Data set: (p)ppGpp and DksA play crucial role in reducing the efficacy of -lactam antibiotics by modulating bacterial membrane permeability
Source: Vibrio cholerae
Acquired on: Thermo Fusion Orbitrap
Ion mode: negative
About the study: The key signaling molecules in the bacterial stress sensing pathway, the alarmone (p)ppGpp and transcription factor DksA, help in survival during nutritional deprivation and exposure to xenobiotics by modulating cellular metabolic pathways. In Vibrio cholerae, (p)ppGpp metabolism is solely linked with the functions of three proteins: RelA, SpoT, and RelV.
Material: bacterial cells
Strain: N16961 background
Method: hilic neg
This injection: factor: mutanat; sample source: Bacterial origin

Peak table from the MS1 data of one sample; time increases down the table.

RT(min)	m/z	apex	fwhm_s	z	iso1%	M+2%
6.26	358.0547	1.2e4	7	-	-	-
6.26	296.0382	1.1e4	11	-	-	-
6.26	229.0831	9.5e3	18	-	-	-
6.26	415.0051	9.1e3	7	-	-	-
6.26	604.0704	8.1e3	7	-	-	-
6.26	560.0793	7.0e3	7	-	-	-
6.26	178.0720	6.8e3	19	-	-	-
6.26	215.9368	5.2e3	14	-	-	-
6.29	519.0524	5.2e4	9	-	-	-
6.29	402.9952	2.3e4	21	-	-	-
6.29	334.9524	2.1e4	11	-	-	-
6.29	557.0083	2.1e4	7	-	-	-
6.29	127.0512	2.1e4	9	-	-	-
6.29	341.0255	2.0e4	11	-	-	-
6.29	241.0121	1.7e4	11	-	-	-
6.29	243.0390	1.3e4	7	-	-	-
6.29	398.0261	1.1e4	14	-	-	-
6.29	361.0670	1.0e4	11	-	-	-
6.29	489.0419	9.6e3	9	-	-	-
6.29	481.9886	9.5e3	12	-	-	-
6.29	430.9321	9.3e3	11	-	-	-
6.29	470.8855	8.4e3	11	-	-	-
6.29	342.9840	8.3e3	11	-	-	-
6.29	316.9812	7.8e3	9	-	-	-
6.29	306.9393	7.2e3	11	-	-	-
6.29	463.9781	5.6e3	14	-	-	-
6.29	92.0252	5.5e3	14	-	-	-
6.32	289.0332	4.4e4	14	-	-	-
6.32	492.9324	4.1e4	11	-	-	-
6.32	420.0218	1.9e4	9	-	-	-
6.32	468.8878	1.8e4	9	-	-	-
6.32	454.9766	1.7e4	11	-	-	-
6.32	268.9835	1.7e4	18	-	-	-
6.32	326.9890	1.7e4	16	-	-	-
6.32	378.9815	1.4e4	9	-	-	-
6.32	114.0195	1.2e4	25	-	-	-
6.32	400.0067	9.3e3	11	-	-	-
6.32	554.3074	8.7e3	7	-	-	-
6.32	143.0348	8.6e3	12	-	-	-
6.32	421.0057	7.2e3	14	-	-	-
6.32	213.0041	7.2e3	27	-	-	-
6.32	604.8209	7.0e3	9	-	-	-
6.32	141.9236	6.0e3	27	-	-	-
6.32	177.0920	5.2e3	50	-	-	-
6.32	401.0159	5.1e3	11	-	-	-
6.35	266.0705	2.5e4	11	-	-	-
6.35	530.8884	2.4e4	9	-	-	-
6.35	649.1010	2.2e4	9	-	-	-
6.35	179.0560	2.1e4	11	-	-	-
6.35	113.0355	1.9e4	9	-	-	-
6.35	628.8658	1.7e4	9	-	-	-
6.35	554.1236	1.6e4	7	-	-	-
6.35	590.9094	1.6e4	7	-	-	-
6.35	537.0631	1.6e4	7	-	-	-
6.35	221.0668	1.6e4	11	-	-	-
6.35	306.0667	1.4e4	9	-	-	-
6.35	476.9585	9.7e3	7	-	-	-
6.35	266.9679	8.0e3	14	-	-	-
6.35	514.9142	7.7e3	9	-	-	-
6.35	229.0232	7.5e3	7	-	-	-
6.35	236.9572	6.6e3	9	-	-	-
6.35	99.0450	5.8e3	28	-	-	-
6.35	112.9991	5.1e3	50	-	-	-
6.38	312.0257	5.2e4	9	-	-	-
6.38	180.0877	3.2e4	9	-	-	-
6.38	214.8919	2.4e4	16	-	-	-
6.38	180.9310	1.5e4	21	-	-	-
6.38	98.9737	1.4e4	14	-	-	-
6.38	196.8948	1.3e4	7	-	-	-
6.38	747.0783	1.1e4	9	-	-	-
6.38	385.0657	1.1e4	14	-	-	-
6.38	460.0279	7.3e3	7	-	-	-
6.38	497.9838	7.3e3	11	-	-	-
6.38	214.0123	6.2e3	12	-	-	-
6.38	402.0111	6.0e3	16	-	-	-
6.38	662.7666	5.7e3	20	-	-	-
6.38	333.0288	5.1e3	7	-	-	-
6.38	135.0307	5.0e3	18	-	-	-
6.41	428.8566	3.9e4	25	-	-	-
6.41	292.9238	3.9e4	16	-	-	-
6.41	131.0825	3.8e4	9	-	-	-
6.41	466.8123	3.6e4	12	-	-	-
6.41	349.9815	2.7e4	7	-	-	-
6.41	564.7894	2.1e4	11	-	-	-
6.41	447.9586	2.0e4	7	-	-	-
6.41	216.9285	1.8e4	18	-	-	-
6.41	174.9469	1.7e4	16	-	-	-
6.41	700.7221	1.1e4	9	-	-	-
6.41	312.8691	1.1e4	18	-	-	-
6.41	738.6785	9.8e3	7	-	-	-
6.41	196.9448	9.2e3	20	-	-	-
6.41	272.0655	9.2e3	9	-	-	-
6.41	198.9179	7.6e3	12	-	-	-
6.41	596.1382	7.6e3	7	-	-	-
6.41	127.0147	6.8e3	44	-	-	-
6.41	722.7042	6.0e3	9	-	-	-
6.41	191.1077	5.7e3	62	-	-	-
6.41	164.9569	4.7e3	20	-	-	-
6.44	178.9726	3.7e4	25	-	-	-
6.44	504.7683	2.7e4	14	-	-	-
6.44	314.9058	2.5e4	39	-	-	-
6.44	352.8616	2.2e4	25	-	-	-
6.44	602.7456	1.7e4	14	-	-	-
6.44	498.1611	1.5e4	9	-	-	-
6.44	640.7014	1.4e4	14	-	-	-
6.44	488.7945	1.4e4	16	-	-	-
6.44	450.8385	1.3e4	21	-	-	-
6.44	327.0715	1.2e4	7	-	-	-
6.44	387.0925	9.8e3	7	-	-	-
6.44	624.7275	9.5e3	14	-	-	-
6.44	406.7913	9.4e3	20	-	-	-
6.44	288.8246	9.1e3	14	-	-	-
6.44	350.8248	9.0e3	14	-	-	-
6.44	234.9006	8.4e3	12	-	-	-
6.44	586.7715	8.2e3	16	-	-	-
6.44	506.7662	7.9e3	11	-	-	-
6.44	210.0647	7.8e3	9	-	-	-
6.44	714.6334	6.3e3	11	-	-	-
6.44	390.7967	5.7e3	12	-	-	-
6.44	177.0404	5.2e3	14	-	-	-
6.44	604.7441	5.0e3	11	-	-	-
6.44	642.6993	4.8e3	12	-	-	-
6.44	257.2399	4.6e3	11	-	-	-
6.47	389.1680	4.9e4	9	1	16	-
6.47	134.0471	4.5e4	35	-	-	-
6.47	425.0809	3.8e4	9	-	-	-
6.47	442.7681	2.7e4	23	-	-	-
6.47	308.8327	2.4e4	25	-	-	-
6.47	439.0965	2.0e4	9	-	-	-
6.47	444.7656	1.5e4	28	-	-	-
6.47	578.7009	1.3e4	12	-	-	-
6.47	268.8794	1.1e4	28	-	-	-
6.47	271.1050	1.1e4	9	-	-	-
6.47	332.8779	1.1e4	25	-	-	-
6.47	562.7270	1.0e4	18	-	-	-
6.47	542.7244	9.8e3	16	-	-	-
6.47	698.6600	7.1e3	9	-	-	-
6.47	316.8641	7.0e3	35	-	-	-
6.47	526.7503	6.9e3	16	-	-	-
6.47	112.0402	6.7e3	37	-	-	-
6.47	246.9503	6.7e3	21	-	-	-
6.47	776.6340	6.4e3	7	-	-	-
6.47	390.8173	6.3e3	21	-	-	-
6.47	136.0403	6.2e3	28	-	-	-
6.47	185.1547	6.2e3	57	-	-	-
6.47	654.6313	4.9e3	12	-	-	-
6.47	163.0399	4.7e3	39	-	-	-
6.50	306.8352	5.2e4	25	-	-	-
6.50	172.8990	2.8e4	28	-	-	-
6.50	290.8613	2.1e4	34	-	-	-
6.50	178.0720	1.8e4	9	-	-	-
6.50	480.7240	9.8e3	21	-	-	-
6.50	464.7499	8.8e3	20	-	-	-
6.50	580.6985	7.7e3	20	-	-	-
6.50	159.1025	7.3e3	112	-	-	-
6.50	600.6831	7.3e3	11	-	-	-
6.50	234.1582	7.1e3	60	-	-	-
6.50	482.7216	6.8e3	14	-	-	-
6.50	342.8119	6.8e3	21	-	-	-
6.50	215.0099	5.3e3	62	-	-	-
6.53	404.8123	2.7e4	28	-	-	-
6.53	154.9282	2.3e4	28	-	-	-
6.53	380.7678	2.2e4	21	-	-	-
6.53	382.7652	1.5e4	25	-	-	-
6.53	344.7912	1.4e4	43	-	-	-
6.53	130.9571	1.4e4	14	-	-	-
6.53	426.7939	1.4e4	27	-	-	-
6.53	135.9208	1.3e4	35	-	-	-
6.53	194.9058	1.0e4	12	-	-	-
6.53	516.7007	9.0e3	27	-	-	-
6.53	112.8959	8.9e3	39	-	-	-
6.53	418.7238	8.7e3	34	-	-	-
6.53	244.8349	7.8e3	21	-	-	-
6.53	518.6981	7.6e3	20	-	-	-
6.53	474.9219	7.5e3	18	-	-	-
6.53	95.0249	7.4e3	51	-	-	-
6.53	524.7718	7.3e3	37	-	-	-
6.53	430.8548	7.0e3	30	-	-	-
6.53	356.0868	6.8e3	7	-	-	-
6.53	502.7242	6.2e3	20	-	-	-
6.53	246.8321	6.1e3	27	-	-	-
6.53	500.7267	5.9e3	23	-	-	-
6.53	556.6541	5.8e3	7	-	-	-
6.53	318.7675	5.6e3	14	-	-	-
6.53	268.8141	5.6e3	32	-	-	-
6.53	137.9178	5.4e3	30	-	-	-
6.53	373.2094	5.4e3	12	-	-	-
6.53	320.7648	5.2e3	23	-	-	-
6.53	208.9346	5.1e3	32	-	-	-
6.53	153.0305	4.8e3	14	-	-	-
6.55	110.8989	4.8e4	37	-	-	-
6.55	116.9284	3.2e4	37	-	-	-
6.55	92.9278	2.7e4	35	-	-	-
6.55	94.9249	1.8e4	35	-	-	-
6.55	282.7908	1.4e4	28	-	-	-
6.55	366.7912	1.1e4	28	-	-	-
6.55	292.8586	1.0e4	28	-	-	-
6.55	284.7881	1.0e4	32	-	-	-
6.55	276.9499	9.3e3	34	-	-	-
6.55	156.9252	8.7e3	21	-	-	-
